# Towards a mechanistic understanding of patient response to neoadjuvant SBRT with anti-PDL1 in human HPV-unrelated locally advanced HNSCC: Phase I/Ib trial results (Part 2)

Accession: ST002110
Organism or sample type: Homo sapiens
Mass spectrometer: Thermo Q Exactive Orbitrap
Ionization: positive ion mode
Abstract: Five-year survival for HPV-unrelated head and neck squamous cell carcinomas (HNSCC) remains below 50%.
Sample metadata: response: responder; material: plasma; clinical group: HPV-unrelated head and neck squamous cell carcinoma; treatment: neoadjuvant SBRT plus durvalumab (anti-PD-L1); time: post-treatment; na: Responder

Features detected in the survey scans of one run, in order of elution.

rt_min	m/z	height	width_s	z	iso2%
1.60	369.351	3.2e4	13	-	-
1.60	749.697	3.0e4	4	-	-
1.60	727.708	2.2e4	6	-	-
1.61	757.728	5.2e4	9	1	-
1.61	101.096	2.6e4	12	-	-
1.61	135.117	2.6e4	7	-	-
1.61	168.123	1.9e4	5	-	-
1.62	139.112	3.2e4	12	-	-
1.62	209.154	3.1e4	5	-	-
1.62	160.097	3.0e4	12	-	-
1.63	237.087	7.0e4	24	-	-
1.63	172.152	3.3e4	39	-	-
1.63	235.092	2.8e4	4	-	-
1.63	235.169	2.5e4	7	-	-
1.63	199.001	2.5e4	9	-	-
1.63	248.042	1.9e5	17	-	-
1.63	245.034	1.4e5	19	-	-
1.63	208.014	9.1e4	20	-	-
1.63	127.075	5.4e4	3	-	-
1.63	209.012	5.2e4	21	-	-
1.63	230.070	4.2e4	6	-	-
1.63	132.048	3.9e4	45	-	-
1.63	158.972	3.4e4	7	-	-
1.63	114.066	2.6e4	3	-	-
1.63	193.065	2.5e4	4	-	-
1.63	189.043	2.4e4	4	-	-
1.63	213.185	2.3e4	10	-	-
1.63	110.060	2.2e4	4	-	-
1.63	146.081	2.1e4	2	-	-
1.64	131.041	3.5e4	10	-	-
1.64	262.086	3.3e4	5	-	-
1.64	179.092	2.8e4	7	-	-
1.64	129.066	2.7e4	10	-	-
1.65	353.037	3.9e4	3	-	-
1.65	174.112	2.3e4	2	-	-
1.65	122.035	3.8e4	21	-	-
1.66	88.084	1.9e5	16	-	-
1.66	122.534	9.0e4	18	-	-
1.66	350.029	7.3e4	21	-	-
1.66	142.549	4.4e4	22	-	-
1.66	240.010	2.8e4	4	-	-
1.66	121.035	2.6e4	5	-	-
1.66	187.984	2.5e4	7	-	-
1.66	344.014	2.5e4	4	-	-
1.66	127.112	2.4e4	6	-	-
1.66	234.134	2.3e4	3	-	-
1.66	128.107	1.2e5	19	-	-
1.66	172.977	1.2e5	9	-	-
1.66	283.263	5.5e4	62	-	-
1.66	224.128	4.9e4	9	-	-
1.66	238.014	4.6e4	5	-	-
1.66	331.007	4.3e4	7	-	-
1.66	241.040	4.1e4	20	-	-
1.66	699.865	3.7e4	5	-	-
1.66	70.073	3.6e4	16	-	-
1.66	235.006	3.5e4	18	-	-
1.66	386.006	3.0e4	2	-	-
1.66	351.012	2.9e4	4	-	-
1.66	154.936	2.5e4	4	-	-
1.67	126.055	3.2e4	10	-	-
1.67	408.041	3.1e4	6	-	-
1.67	828.784	3.0e4	10	-	-
1.67	159.084	2.8e4	6	-	-
1.67	437.973	2.7e4	3	-	-
1.68	171.138	2.4e4	5	-	-
1.68	96.515	1.9e4	3	-	-
1.68	305.967	2.7e4	3	-	-
1.68	384.965	2.6e4	7	-	-
1.69	125.071	7.9e4	6	-	-
1.69	204.967	2.6e4	2	-	-
1.69	197.992	2.7e4	6	-	-
1.69	227.200	2.4e4	4	-	-
1.70	122.096	3.8e5	2	-	-
1.70	247.166	1.3e5	1	-	-
1.70	129.102	9.3e4	2	-	-
1.70	322.949	3.5e4	6	-	-
1.70	111.092	3.4e4	1	-	-
1.70	181.122	2.1e4	2	-	-
1.71	208.133	8.6e4	2	-	-
1.71	236.957	2.9e4	6	-	-
1.71	128.951	4.2e5	48	-	-
1.71	195.123	3.4e5	2	-	-
1.71	220.118	2.5e5	2	-	-
1.71	107.070	2.0e5	65	-	-
1.71	111.984	1.9e5	11	-	-
1.71	147.065	1.6e5	2	-	-
1.71	169.977	1.5e5	47	-	-
1.71	165.112	1.5e5	2	-	-
1.71	79.498	5.7e4	7	-	-
1.71	334.911	4.9e4	8	-	-
1.71	347.012	4.7e4	48	-	-
1.71	182.139	4.4e4	1	-	-
1.71	337.014	3.7e4	7	-	-
1.71	291.975	3.4e4	7	-	-
1.71	331.915	3.3e4	7	-	-
1.71	328.983	3.2e4	7	-	-
1.72	141.994	3.7e5	49	-	-
1.72	201.008	2.8e5	8	-	-
1.72	191.978	2.5e5	2	-	-
1.72	148.953	2.3e5	2	-	-
